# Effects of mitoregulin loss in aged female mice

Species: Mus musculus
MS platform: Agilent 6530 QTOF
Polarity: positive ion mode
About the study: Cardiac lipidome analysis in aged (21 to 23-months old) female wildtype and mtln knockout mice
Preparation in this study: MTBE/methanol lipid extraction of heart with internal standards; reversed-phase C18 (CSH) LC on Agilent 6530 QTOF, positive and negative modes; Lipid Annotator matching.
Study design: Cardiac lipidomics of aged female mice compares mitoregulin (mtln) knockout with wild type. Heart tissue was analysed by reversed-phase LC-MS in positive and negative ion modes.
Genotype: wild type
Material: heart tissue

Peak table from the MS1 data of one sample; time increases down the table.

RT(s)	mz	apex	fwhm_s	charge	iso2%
856	969.848	2.4e3	5	-	-
856	305.158	2.3e3	10	-	-
856	1023.917	2.8e4	13	1	15
856	940.835	2.6e4	6	1	-
856	1037.933	2.2e4	11	1	10
856	1048.929	1.2e4	8	1	29
856	973.762	1.1e4	11	1	-
856	303.130	1.1e4	13	1	-
856	913.773	8.6e3	5	-	-
856	1062.946	8.0e3	7	1	34
856	968.866	3.8e3	18	-	-
856	239.224	2.9e3	8	-	-
856	806.573	2.4e3	17	1	-
856	492.406	2.1e3	14	-	-
856	549.508	1.9e3	14	-	-
856	388.256	1.9e3	40	-	-
857	884.803	1.2e4	7	-	-
857	750.561	4.8e3	19	1	-
857	834.605	2.5e3	18	1	-
857	1054.887	2.3e3	12	-	-
858	990.853	5.5e3	16	-	-
858	317.325	1.9e3	6	-	-
859	871.714	7.2e3	6	-	-
860	964.827	2.3e4	6	1	-
860	856.738	1.8e4	6	1	-
860	300.199	6.4e3	8	-	-
860	1683.515	1.8e4	6	1	76
860	1688.469	1.0e4	5	1	68
860	918.832	8.1e3	8	1	-
860	859.773	3.0e3	6	-	-
860	1044.819	2.7e3	7	1	-
862	577.515	4.5e3	8	1	-
863	879.470	3.7e3	3	-	-
863	603.533	3.6e3	7	1	-
863	358.365	2.3e3	9	-	-
863	194.117	2.0e3	14	-	-
864	358.369	2.4e3	34	-	-
864	1016.876	2.0e3	4	1	-
864	1045.834	1.9e3	4	-	-
865	186.057	1.7e4	12	1	-
865	316.321	8.6e3	4	1	-
865	943.834	5.0e3	9	-	-
865	1070.843	2.8e3	4	1	-
865	991.866	2.0e3	7	-	-
865	911.819	2.1e4	4	1	9
865	923.747	1.9e4	5	-	-
865	976.892	7.0e3	5	-	-
865	330.336	2.8e3	9	-	-
865	356.353	2.6e3	36	-	-
865	240.153	2.1e3	40	-	-
865	196.128	2.0e3	31	-	-
866	911.832	2.0e4	6	1	9
866	884.812	1.9e4	7	1	-
866	1027.993	3.8e3	4	-	-
866	677.691	1.9e3	6	-	-
867	370.353	1.8e4	6	1	-
867	386.375	2.3e3	6	-	-
868	239.151	1.5e4	6	-	-
868	675.685	1.3e4	6	-	-
868	833.785	2.8e3	6	-	-
868	1024.934	1.9e4	11	1	-
868	940.842	1.8e4	8	1	-
868	914.827	8.6e3	9	-	-
868	1010.907	7.2e3	12	-	-
868	951.832	4.3e3	6	-	-
868	1055.904	3.2e3	8	-	-
868	1144.023	1.8e3	3	1	-
869	901.812	2.0e4	24	-	-
869	1022.921	1.3e4	6	1	-
869	1048.937	8.9e3	6	1	-
869	808.784	4.4e3	5	1	36
869	1088.964	2.5e3	7	1	-
870	1036.934	1.0e4	6	1	-
870	1062.949	7.0e3	8	1	-
870	895.783	2.6e4	5	1	-
870	1030.889	1.7e4	6	1	-
870	869.765	1.2e4	6	1	-
870	1074.953	3.3e3	7	1	-
870	843.759	2.6e3	9	-	-
871	834.796	2.2e4	5	1	19
871	924.808	8.5e3	3	1	-
871	848.780	7.5e3	30	1	-
871	680.485	3.1e3	33	1	-
871	863.807	3.0e3	7	-	-
871	663.458	2.7e3	30	-	-
872	886.827	2.7e4	6	1	-
872	874.793	2.4e4	26	1	-
872	921.813	2.0e4	3	-	-
872	1038.947	1.5e4	8	1	-
872	261.132	5.9e3	31	1	-
873	1050.949	1.2e4	8	1	-
873	792.784	5.0e3	5	1	28
873	1056.908	4.5e3	9	1	-
873	1011.870	4.2e3	4	-	-
873	968.867	2.7e4	6	1	-
873	1064.961	9.3e3	7	1	30
873	1076.960	6.4e3	6	1	30
873	1009.895	5.6e3	4	-	-
873	835.613	2.1e3	31	1	-
874	966.858	1.4e4	14	1	-
874	1018.891	6.4e3	9	1	-
874	1020.924	5.9e3	5	1	-
874	995.902	5.3e3	4	-	-
875	992.876	1.5e4	9	1	-
875	857.764	7.5e3	7	-	-
876	1062.901	4.2e3	4	1	-
876	856.802	2.1e3	7	-	-
877	925.780	1.1e4	5	-	-
877	605.553	2.3e3	4	1	-
878	959.881	2.2e4	4	-	-
878	935.829	2.6e4	6	-	-
878	912.839	2.5e4	9	1	-
878	1040.963	2.3e4	9	1	-
878	1043.968	1.9e3	7	-	-
879	994.891	1.1e4	14	-	-
880	1052.965	9.6e3	8	1	-
880	751.567	3.8e3	30	-	-
880	792.564	1.9e3	33	-	-
880	1032.906	2.6e4	6	1	-
880	810.795	9.6e3	4	1	16
880	985.897	8.7e3	5	-	-
880	1065.972	3.8e3	9	-	-
880	1102.977	2.7e3	6	1	-
880	839.799	2.3e3	3	-	-
881	866.825	2.0e4	4	-	-
881	867.818	1.5e4	5	1	-
881	897.792	6.0e3	8	-	-
881	1090.981	4.7e3	5	1	-
881	865.827	4.0e3	6	-	-
881	841.765	3.8e3	6	1	-
881	1058.923	3.6e3	11	1	-
881	869.801	2.3e3	6	-	-
881	1112.999	2.1e3	6	1	-
882	947.903	1.5e4	4	-	-
882	898.793	1.3e4	30	-	-
882	1066.979	7.7e3	9	1	-
882	750.563	6.9e3	33	-	-
882	1116.998	2.4e3	8	1	-
883	1034.925	2.4e4	10	1	-
883	548.507	1.1e4	21	-	-
883	764.579	1.0e4	30	-	-
883	872.779	6.7e3	30	1	-
883	1078.987	6.0e3	14	1	-
883	794.796	4.5e3	5	-	-
883	1153.024	2.8e3	3	1	-
883	768.782	2.6e3	3	-	-
883	369.354	2.3e3	6	-	-
883	1127.006	1.8e3	8	1	-
883	914.860	1.6e4	8	1	-
883	996.903	1.2e4	8	1	-
883	1020.908	9.2e3	10	1	-
883	1060.954	5.9e3	4	1	-
883	824.779	4.5e3	17	-	-
883	1074.980	4.0e3	7	1	-
883	1093.998	3.8e3	12	-	-
883	1046.926	2.8e3	10	1	-
883	1100.991	2.0e3	9	1	-
884	995.889	7.8e3	11	-	-
884	1048.961	6.3e3	8	1	-
884	1211.121	2.1e3	11	1	57
885	937.836	1.8e4	4	-	-
885	911.817	1.5e4	5	1	-
885	765.583	5.6e3	30	1	-
885	1179.036	3.8e3	6	1	-
885	927.813	3.7e3	3	-	-
885	886.809	3.4e3	3	1	-
885	1086.970	1.8e3	12	-	-
885	961.900	2.6e4	5	-	-
885	992.931	2.1e4	5	-	-
885	950.915	2.1e4	4	-	-
885	1022.929	8.5e3	10	1	-
885	289.294	4.4e3	36	-	-
886	966.893	2.8e4	9	1	-
886	1054.982	2.6e4	6	1	-
886	1068.998	2.3e4	6	1	-
886	940.875	2.3e4	7	1	-
886	1060.010	9.9e3	4	-	-
886	1050.977	7.1e3	10	1	-
886	1024.958	6.9e3	8	1	-
886	1060.971	6.8e3	5	-	-
886	1297.198	2.3e3	6	1	55
887	1010.922	2.8e4	8	1	-
887	648.466	6.0e3	20	-	-
887	922.010	5.4e3	31	-	-
887	304.134	4.9e3	19	-	-
887	1104.996	4.3e3	11	1	-
887	834.606	3.6e3	28	-	-
887	858.826	3.3e3	4	1	-
887	832.818	3.0e3	5	1	-
887	1080.996	5.6e3	9	1	-
887	1093.003	4.6e3	6	-	-
887	1155.049	4.3e3	4	1	-
887	1181.056	3.8e3	7	1	-
887	1119.014	3.8e3	10	1	-
887	1129.019	2.7e3	6	1	77
888	864.846	2.9e4	4	1	-
888	921.874	1.8e4	6	-	-
888	895.844	6.3e3	7	-	-
888	1095.011	5.2e3	8	1	-
888	896.813	4.8e3	3	-	-
